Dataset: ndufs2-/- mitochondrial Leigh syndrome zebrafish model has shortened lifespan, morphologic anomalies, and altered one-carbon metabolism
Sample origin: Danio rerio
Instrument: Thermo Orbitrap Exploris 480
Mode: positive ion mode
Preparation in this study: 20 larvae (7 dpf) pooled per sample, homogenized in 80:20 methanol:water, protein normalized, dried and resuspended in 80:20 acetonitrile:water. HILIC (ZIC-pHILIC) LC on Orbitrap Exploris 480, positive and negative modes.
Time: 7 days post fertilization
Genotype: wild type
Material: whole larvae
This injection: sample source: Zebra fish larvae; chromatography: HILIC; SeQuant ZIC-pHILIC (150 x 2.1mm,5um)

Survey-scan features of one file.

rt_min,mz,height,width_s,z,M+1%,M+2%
9.41,1023.528,1.5e5,9,-,-,-
9.41,227.067,1.5e5,10,-,-,-
9.41,97.028,1.4e5,9,-,-,-
9.41,890.116,1.2e5,6,-,-,-
9.41,274.972,1.0e5,6,-,-,-
9.41,292.983,8.7e4,6,-,-,-
9.41,313.144,8.2e4,23,-,-,-
9.43,436.139,8.9e5,11,1,19,-
9.43,283.020,7.8e5,9,-,-,-
9.43,538.085,3.7e5,9,-,-,-
9.43,665.040,3.4e5,6,-,-,-
9.43,364.066,2.2e5,7,-,-,-
9.43,298.993,2.2e5,6,-,-,-
9.43,849.076,1.2e5,6,-,-,-
9.43,1155.099,1.1e5,9,-,-,-
9.43,1136.884,1.1e5,21,-,-,-
9.46,261.038,9.9e5,10,-,-,-
9.46,90.091,8.8e5,33,-,-,-
9.46,418.129,3.6e5,13,-,-,-
9.46,176.140,2.2e5,29,-,-,-
9.46,1074.061,2.1e5,7,-,-,-
9.46,521.068,1.8e5,6,-,-,-
9.46,134.118,1.3e5,9,-,-,-
9.46,1128.881,1.2e5,30,-,-,-
9.46,567.942,1.1e5,9,-,-,-
9.48,127.039,1.1e6,9,-,-,-
9.48,278.064,1.1e6,9,-,-,-
9.48,207.006,9.9e5,9,-,-,-
9.48,262.051,6.4e5,14,-,-,-
9.48,98.984,6.3e5,9,-,-,-
9.48,912.007,6.2e5,7,1,16,-
9.48,1096.028,3.1e5,9,-,-,-
9.48,606.872,1.6e5,36,-,-,-
9.48,725.928,1.6e5,9,-,-,-
9.48,649.933,1.5e5,53,-,-,-
9.48,831.057,1.5e5,6,-,-,-
9.48,1033.896,1.4e5,10,-,-,-
9.48,584.357,1.3e5,40,-,-,-
9.48,1033.531,9.1e4,11,-,-,-
9.48,239.028,9.1e4,14,-,-,-
9.50,768.034,8.3e5,9,-,-,-
9.50,214.091,3.2e5,27,-,-,-
9.50,195.123,3.1e5,34,-,-,-
9.50,643.928,2.3e5,17,-,-,-
9.50,239.149,2.3e5,340,-,-,-
9.50,172.153,2.1e5,337,-,-,-
9.50,221.018,2.0e5,19,-,-,-
9.50,381.151,1.7e5,30,-,-,-
9.50,1045.720,1.6e5,11,-,-,-
9.50,127.001,1.5e5,14,-,-,-
9.50,1138.580,1.4e5,16,-,-,-
9.50,1130.383,9.1e4,6,-,-,-
9.53,529.958,4.7e5,11,-,-,-
9.53,124.025,4.0e5,16,-,-,-
9.53,277.104,3.1e5,10,-,-,-
9.53,115.219,3.1e5,6,-,-,-
9.53,224.089,2.5e5,16,-,-,-
9.53,529.950,2.3e5,9,-,-,-
9.53,960.578,2.3e5,14,-,-,-
9.53,651.047,1.6e5,21,-,-,-
9.55,508.014,9.7e5,17,-,-,-
9.55,508.020,7.1e5,10,-,-,-
9.55,507.984,4.2e5,11,-,-,-
9.55,670.992,3.4e5,14,-,-,-
9.55,649.023,3.3e5,20,-,-,-
9.55,1117.977,2.6e5,11,1,58,-
9.55,719.040,2.0e5,20,-,-,-
9.55,94.045,1.8e5,19,-,-,-
9.55,737.995,1.7e5,7,-,-,-
9.55,203.007,1.7e5,20,-,-,-
9.55,508.034,1.3e5,19,-,-,-
9.55,653.991,1.2e5,7,-,-,-
9.55,846.294,1.1e5,76,-,-,-
9.58,545.951,1.3e6,13,1,13,-
9.58,532.974,9.9e5,14,1,27,-
9.58,410.027,9.0e5,16,-,-,-
9.58,567.929,8.0e5,21,1,23,-
9.58,142.035,7.4e5,19,1,17,17
9.58,1052.947,6.7e5,11,1,40,-
9.58,166.052,6.0e5,19,-,-,-
9.58,588.015,6.0e5,13,-,-,-
9.58,633.996,5.8e5,11,1,31,31
9.58,1074.916,5.1e5,10,1,40,-
9.58,622.021,5.0e5,17,-,-,-
9.58,115.220,4.5e5,9,-,-,-
9.58,160.046,4.3e5,17,-,-,-
9.58,136.061,4.1e5,14,-,-,-
9.58,1156.916,3.5e5,13,1,44,-
9.58,652.006,3.3e5,11,1,31,36
9.58,1047.955,3.1e5,7,-,-,-
9.58,112.778,3.0e5,13,-,-,-
9.58,547.984,3.0e5,13,-,-,-
9.58,592.969,2.7e5,11,-,-,-
9.58,668.968,2.6e5,10,-,-,-
9.58,127.002,2.2e5,13,-,-,-
9.58,176.023,2.1e5,16,-,-,-
9.58,589.995,1.8e5,16,-,-,-
9.58,1118.961,1.6e5,6,-,-,-
9.58,242.285,1.5e5,333,-,-,-
9.58,1047.992,1.5e5,14,-,-,-
9.58,206.078,1.4e5,16,-,-,-
9.58,690.946,1.2e5,9,-,-,-
9.60,140.002,1.6e6,17,-,-,-
9.60,201.072,1.5e6,16,1,8,13
9.60,547.000,1.5e6,14,1,17,15
9.60,199.039,1.3e6,16,1,7,-
9.60,1076.950,8.6e5,10,1,32,28
9.60,184.063,8.0e5,16,-,-,-
9.60,530.989,5.2e5,24,-,-,-
9.60,601.953,3.7e5,13,-,-,-
9.60,604.988,3.5e5,13,-,-,-
9.60,525.031,3.5e5,16,-,-,-
9.60,1134.948,3.0e5,16,1,52,-
9.60,649.974,2.9e5,10,-,-,-
9.60,560.927,2.8e5,14,-,-,-
9.60,591.983,2.4e5,17,-,-,-
9.60,164.067,2.1e5,11,-,-,-
9.60,1025.985,1.7e5,11,-,-,-
9.60,82.537,1.3e5,10,-,-,-
9.60,610.980,1.2e5,13,-,-,-
9.60,654.988,1.1e5,6,-,-,-
9.60,741.010,1.0e5,10,-,-,-
9.60,588.027,9.3e4,9,-,-,-
9.60,772.275,8.5e4,34,-,-,-
9.62,652.990,3.1e5,13,-,-,-
9.62,217.050,2.1e5,13,-,-,-
9.62,570.986,1.7e5,13,-,-,-
9.62,629.078,1.7e5,13,-,-,-
9.62,654.970,1.6e5,9,-,-,-
9.62,98.975,1.4e5,12,-,-,-
9.62,629.974,1.3e5,10,-,-,-
9.62,429.041,1.1e5,16,-,-,-
9.62,123.041,1.1e5,13,-,-,-
9.62,691.070,1.1e5,21,-,-,-
9.62,300.202,1.0e5,297,-,-,-
9.62,134.118,9.9e4,43,-,-,-
9.62,563.924,9.6e4,17,-,-,-
9.62,218.985,8.9e4,13,-,-,-
9.65,158.013,8.6e5,17,-,-,-
9.65,232.083,2.4e5,12,-,-,-
9.65,508.042,1.8e5,9,-,-,-
9.65,532.968,1.5e5,14,-,-,-
9.65,226.776,1.3e5,20,-,-,-
9.65,196.004,1.0e5,16,-,-,-
9.65,228.196,9.7e4,92,-,-,-
9.67,545.960,1.2e6,31,1,14,10
9.67,375.115,3.3e5,10,-,-,-
9.67,202.073,1.8e5,16,-,-,-
9.67,1031.259,1.5e5,27,-,-,-
9.67,1033.712,1.4e5,11,-,-,-
9.67,1080.922,1.4e5,16,-,-,-
9.67,124.087,1.3e5,16,-,-,-
9.67,1136.983,1.3e5,11,-,-,-
9.67,531.990,1.2e5,20,-,-,-
9.67,628.886,1.2e5,102,-,-,-
9.67,112.112,1.0e5,67,-,-,-
9.67,102.055,1.0e5,95,-,-,-
9.69,86.097,8.9e5,57,-,-,-
9.69,348.071,4.1e5,21,-,-,-
9.69,270.149,3.8e5,36,-,-,-
9.69,962.581,1.7e5,6,-,-,-
9.69,1154.895,1.7e5,11,-,-,-
9.72,243.073,6.2e5,10,-,-,-
9.72,290.099,2.3e5,24,-,-,-
9.72,888.382,2.2e5,31,-,-,-
9.72,569.927,1.9e5,23,-,-,-
9.72,1032.353,1.9e5,7,-,-,-
9.72,1032.535,1.4e5,16,-,-,-
9.72,1074.928,1.3e5,9,-,-,-
9.72,887.765,1.2e5,13,-,-,-
9.72,239.107,1.0e5,20,-,-,-
9.74,945.823,4.0e5,24,-,-,-
9.74,340.082,3.8e5,10,-,-,-
9.74,887.919,3.0e5,27,-,-,-
9.74,567.971,1.7e5,39,-,-,-
9.74,1048.903,1.7e5,17,-,-,-
9.74,84.045,1.5e5,74,-,-,-
9.74,589.911,1.3e5,23,-,-,-
9.74,1033.622,1.2e5,26,-,-,-
9.74,781.020,1.2e5,7,-,-,-
9.74,87.044,9.3e4,34,-,-,-
9.77,888.228,6.5e5,10,-,-,-
9.77,408.108,5.6e5,14,1,16,-
9.77,1142.125,3.1e5,13,1,57,-
9.77,192.051,1.8e5,9,-,-,-
9.77,962.664,1.3e5,7,-,-,-
9.77,309.173,1.1e5,16,-,-,-
9.77,159.077,9.0e4,19,-,-,-
9.77,127.039,7.4e4,9,-,-,-
9.77,1059.957,7.3e4,9,-,-,-
9.79,1120.158,6.0e5,13,1,41,-
9.79,635.130,1.8e5,13,-,-,-
9.79,274.275,1.1e5,113,-,-,-
9.79,307.586,1.0e5,11,-,-,-
9.79,230.141,9.5e4,72,-,-,-
9.81,307.084,6.2e5,11,-,-,-
9.81,268.133,5.9e5,27,1,13,-
9.81,887.842,2.2e5,6,-,-,-
9.81,584.859,1.0e5,31,-,-,-
9.81,181.109,1.0e5,27,-,-,-
9.81,766.066,7.8e4,13,-,-,-
9.81,622.036,7.5e4,6,-,-,-
9.84,262.051,9.0e5,16,-,-,-
9.84,888.073,3.4e5,24,-,-,-
9.84,484.118,3.1e5,13,-,-,-
9.84,946.240,1.6e5,14,-,-,-
9.84,333.170,1.2e5,19,-,-,-
9.84,1050.087,1.2e5,16,-,-,-
9.84,1133.083,9.0e4,13,-,-,-
9.84,772.275,9.0e4,286,-,-,-
9.86,315.081,1.3e6,19,1,10,-
9.86,635.142,1.3e6,11,1,21,10
9.86,651.116,4.5e5,11,1,23,-
9.86,945.655,2.7e5,7,-,-,-
9.86,945.990,2.2e5,23,-,-,-
9.86,174.128,2.1e5,340,-,-,-
9.86,657.124,1.8e5,11,-,-,-
9.86,580.339,1.3e5,21,-,-,-
9.86,266.116,1.2e5,23,-,-,-
9.86,180.087,1.1e5,26,-,-,-
9.86,673.098,1.0e5,13,-,-,-
9.86,637.118,8.6e4,9,-,-,-
9.86,140.986,7.5e4,30,-,-,-
9.88,888.304,3.8e5,20,-,-,-
9.88,110.071,1.7e5,24,-,-,-
9.88,331.055,1.6e5,17,-,-,-
9.88,124.087,1.3e5,30,-,-,-
9.88,331.154,7.3e4,19,-,-,-
9.91,403.133,2.2e5,20,-,-,-
9.91,250.052,1.4e5,20,-,-,-
9.91,888.536,1.3e5,14,-,-,-
9.93,101.116,1.1e5,31,-,-,-
9.93,671.915,1.0e5,20,-,-,-
9.93,589.953,8.7e4,23,-,-,-
9.93,960.660,8.2e4,19,-,-,-
9.93,556.139,7.3e4,9,-,-,-
9.96,171.150,1.5e6,64,-,-,-
9.96,265.112,8.3e5,23,-,-,-
9.96,590.091,2.2e5,13,-,-,-
9.96,136.097,2.1e5,19,-,-,-
9.96,404.026,2.0e5,13,-,-,-
9.96,946.157,1.8e5,13,-,-,-
9.96,144.928,8.0e4,11,-,-,-
9.98,551.968,3.8e5,23,1,13,-
9.98,567.942,2.6e5,24,-,-,-
9.98,573.937,1.4e5,20,-,-,-
9.98,158.922,1.2e5,16,-,-,-
9.98,186.124,1.0e5,108,-,-,-
9.98,573.950,7.8e4,13,-,-,-
10.00,277.104,2.2e5,9,-,-,-
10.00,187.127,1.9e5,340,-,-,-
10.00,142.948,1.5e5,13,-,-,-
10.00,180.904,1.0e5,10,-,-,-
10.00,589.924,9.2e4,11,-,-,-
10.00,206.056,8.1e4,20,-,-,-
10.00,153.064,7.8e4,11,-,-,-
10.00,220.926,7.3e4,7,-,-,-
10.03,868.140,1.4e5,14,-,-,-
10.03,888.459,1.3e5,20,-,-,-
10.03,230.965,1.0e5,11,-,-,-
10.03,259.093,8.6e4,10,-,-,-
10.05,367.095,4.2e5,70,-,-,-
10.05,194.118,4.2e5,343,-,-,-
10.05,176.140,3.6e5,23,-,-,-
10.05,246.939,8.0e4,7,-,-,-
10.05,715.967,7.9e4,10,-,-,-
10.10,467.998,8.1e4,9,-,-,-
10.10,330.074,7.6e4,26,-,-,-
10.12,263.088,8.6e5,19,1,10,-
10.12,649.923,1.2e5,13,-,-,-
10.12,1058.537,9.4e4,16,-,-,-
10.12,665.910,9.2e4,16,-,-,-
10.12,285.070,8.2e4,23,-,-,-
10.12,328.932,7.6e4,9,-,-,-
10.12,447.030,7.4e4,7,-,-,-
10.15,627.941,8.1e5,11,1,17,17
10.15,142.939,6.5e5,16,-,-,-
10.15,327.081,5.5e5,10,1,12,-
10.15,343.055,3.6e5,10,-,-,-
10.15,215.081,2.9e5,16,-,-,-
10.15,208.983,2.9e5,10,-,-,-
10.15,245.077,1.6e5,9,-,-,-
10.15,1144.784,9.2e4,7,-,-,-
10.15,287.088,7.4e4,7,-,-,-
10.17,148.061,5.6e5,17,-,-,-
10.17,187.001,3.9e5,9,-,-,-
10.17,249.072,2.1e5,11,-,-,-
10.17,257.933,1.6e5,11,-,-,-
10.17,146.981,1.1e5,34,-,-,-
10.17,221.008,1.0e5,11,-,-,-
10.17,450.889,9.5e4,9,-,-,-
10.17,176.962,9.2e4,9,-,-,-
10.17,202.998,8.1e4,13,-,-,-
10.17,429.013,7.6e4,11,-,-,-
10.17,235.951,7.3e4,7,-,-,-
10.19,158.913,5.5e5,16,-,-,-
10.19,174.887,2.8e5,14,-,-,-
10.19,224.042,1.7e5,9,-,-,-
10.19,137.983,1.6e5,9,-,-,-
10.19,133.028,1.3e5,6,-,-,-
10.19,1144.683,1.2e5,13,-,-,-
10.19,417.109,1.2e5,10,-,-,-
10.19,252.978,1.1e5,9,-,-,-
10.19,1058.173,1.1e5,9,-,-,-
10.19,1058.447,1.0e5,14,-,-,-
10.19,236.890,9.9e4,10,-,-,-
10.19,248.022,9.3e4,6,-,-,-
10.19,1144.884,8.2e4,17,-,-,-
10.19,1144.483,8.1e4,10,2,118,-
10.22,278.862,6.2e5,14,-,-,-
10.22,294.836,2.5e5,16,-,-,-
10.22,414.786,1.4e5,13,-,-,-
10.22,601.842,1.4e5,29,2,62,-
10.22,382.838,1.2e5,14,-,-,-
10.22,250.988,1.1e5,33,-,-,-
10.22,220.916,1.1e5,11,-,-,-
10.22,1144.583,1.0e5,9,-,-,-
10.22,164.009,9.9e4,31,-,-,-
10.22,1058.265,9.5e4,16,-,-,-
10.22,206.149,7.5e4,20,-,-,-
10.24,444.033,1.4e6,13,1,11,-
10.24,262.889,4.5e5,16,-,-,-
10.24,207.156,2.1e5,6,-,-,-
10.24,398.812,1.9e5,13,-,-,-
10.24,466.015,1.3e5,14,-,-,-
10.24,509.265,9.0e4,17,-,-,-
10.24,644.042,8.4e4,10,-,-,-
10.27,355.020,9.6e5,11,1,8,-
10.27,606.086,9.4e5,13,1,17,-
10.27,628.068,2.4e5,10,-,-,-
10.27,377.002,1.7e5,10,-,-,-
10.27,962.581,1.0e5,9,-,-,-
10.27,481.989,7.4e4,7,-,-,-
10.29,152.057,1.4e5,13,-,-,-
10.29,235.093,1.2e5,26,-,-,-
10.29,329.039,1.1e5,10,-,-,-
10.29,650.050,8.0e4,9,-,-,-
10.31,291.083,2.8e5,11,-,-,-
10.31,313.065,1.8e5,10,-,-,-
10.31,345.088,1.3e5,67,-,-,-
10.31,134.045,1.3e5,14,-,-,-
10.31,164.921,1.0e5,23,-,-,-
10.31,887.765,9.7e4,24,-,-,-
10.34,888.228,2.0e5,36,-,-,-
10.34,307.020,1.4e5,10,-,-,-
10.34,180.895,1.2e5,7,-,-,-
10.36,267.027,1.6e5,11,-,-,-
10.36,169.050,1.6e5,10,-,-,-
10.36,302.064,1.2e5,10,-,-,-
10.39,206.651,1.7e5,24,-,-,-
10.39,961.661,1.7e5,27,-,-,-
10.39,285.038,1.4e5,10,-,-,-
10.39,854.125,9.7e4,13,-,-,-
10.41,183.062,1.2e6,30,1,13,16
10.41,962.330,2.6e5,23,-,-,-
10.41,1012.898,1.7e5,10,-,-,-
10.41,159.113,1.3e5,335,-,-,-
10.41,626.905,1.2e5,13,-,-,-
10.41,166.052,1.1e5,13,-,-,-
10.41,1013.942,1.1e5,11,-,-,-
10.41,207.154,9.3e4,10,-,-,-
10.41,227.067,8.5e4,11,-,-,-
10.41,648.878,7.5e4,11,-,-,-
10.43,990.916,4.5e5,10,1,29,12
10.43,968.946,3.4e5,10,1,23,-
10.43,130.159,3.0e5,329,-,-,-
10.43,563.950,2.6e5,11,-,-,-
10.43,544.902,2.5e5,13,-,-,-
10.43,199.039,2.4e5,24,-,-,-
10.43,604.923,2.4e5,13,-,-,-
10.43,962.497,2.0e5,17,-,-,-
10.43,698.973,1.8e5,9,-,-,-
10.43,142.035,1.8e5,26,-,-,-
10.43,315.068,1.7e5,13,-,-,-
10.43,372.949,1.5e5,13,-,-,-
10.43,381.151,1.2e5,20,-,-,-
10.43,131.118,1.2e5,16,-,-,-
10.43,991.974,1.2e5,10,-,-,-
10.43,566.926,1.1e5,16,-,-,-
10.43,544.944,9.3e4,14,-,-,-
10.43,236.999,8.8e4,13,-,-,-
10.43,648.888,8.4e4,17,-,-,-
10.43,672.912,7.9e4,46,-,-,-
10.43,1028.871,7.3e4,6,-,-,-
10.46,524.957,1.6e6,11,1,12,14
10.46,165.051,9.2e5,27,1,12,15
10.46,522.933,8.1e5,13,1,10,6
10.46,528.928,7.1e5,14,1,13,13
10.46,528.941,5.9e5,14,1,11,-
10.46,523.973,5.1e5,23,-,-,-
10.46,565.983,5.1e5,13,1,18,17
10.46,181.029,4.8e5,27,-,-,-
10.46,210.080,4.7e5,27,-,-,-
10.46,544.915,3.6e5,16,-,-,-
10.46,262.051,3.1e5,24,-,-,-
10.46,140.002,3.1e5,26,-,-,-
10.46,160.061,2.8e5,30,-,-,-
10.46,1154.093,2.4e5,14,-,-,-
10.46,158.013,1.9e5,23,-,-,-
10.46,990.929,1.7e5,10,-,-,-
